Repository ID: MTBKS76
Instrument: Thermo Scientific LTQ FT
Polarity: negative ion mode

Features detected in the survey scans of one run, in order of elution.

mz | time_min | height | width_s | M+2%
485.284 | 78.70 | 1.9e4 | 18 | -
680.346 | 78.70 | 2.6e3 | 98 | -
348.103 | 78.74 | 1.9e4 | 124 | -
663.484 | 78.74 | 7.1e3 | 160 | -
484.079 | 78.74 | 3.4e3 | 114 | -
727.386 | 78.74 | 2.7e3 | 76 | -
528.903 | 78.74 | 2.6e3 | 117 | -
697.216 | 78.74 | 2.3e3 | 88 | -
699.296 | 78.74 | 1.9e3 | 91 | -
689.500 | 78.78 | 1.5e4 | 160 | -
590.057 | 78.78 | 1.1e4 | 119 | -
1145.699 | 78.78 | 7.6e3 | 126 | -
943.322 | 78.78 | 7.6e3 | 117 | -
865.305 | 78.78 | 7.6e3 | 119 | -
1049.301 | 78.78 | 6.9e3 | 124 | 82
755.571 | 78.78 | 6.6e3 | 150 | -
753.363 | 78.78 | 5.6e3 | 102 | -
681.340 | 78.78 | 4.6e3 | 123 | -
782.502 | 78.78 | 3.7e3 | 83 | -
719.199 | 78.78 | 3.3e3 | 59 | -
658.045 | 78.78 | 3.3e3 | 83 | -
463.916 | 78.78 | 3.1e3 | 90 | -
704.866 | 78.78 | 3.0e3 | 62 | 81
739.311 | 78.78 | 2.9e3 | 123 | -
723.501 | 78.78 | 2.8e3 | 59 | -
1178.442 | 78.78 | 2.8e3 | 119 | -
716.519 | 78.78 | 2.8e3 | 128 | -
893.302 | 78.78 | 2.1e3 | 88 | -
549.260 | 78.78 | 2.0e3 | 92 | -
712.497 | 78.82 | 1.4e4 | 160 | -
464.910 | 78.82 | 8.2e3 | 122 | 21
679.343 | 78.82 | 6.4e3 | 128 | -
162.954 | 78.82 | 6.4e3 | 122 | -
756.485 | 78.82 | 5.1e3 | 117 | -
221.963 | 78.82 | 3.3e3 | 119 | -
304.113 | 78.82 | 3.1e3 | 119 | -
939.528 | 78.82 | 2.2e3 | 93 | -
660.042 | 78.82 | 2.0e3 | 69 | -
1011.310 | 78.82 | 1.9e3 | 72 | -
598.889 | 78.82 | 1.9e3 | 117 | -
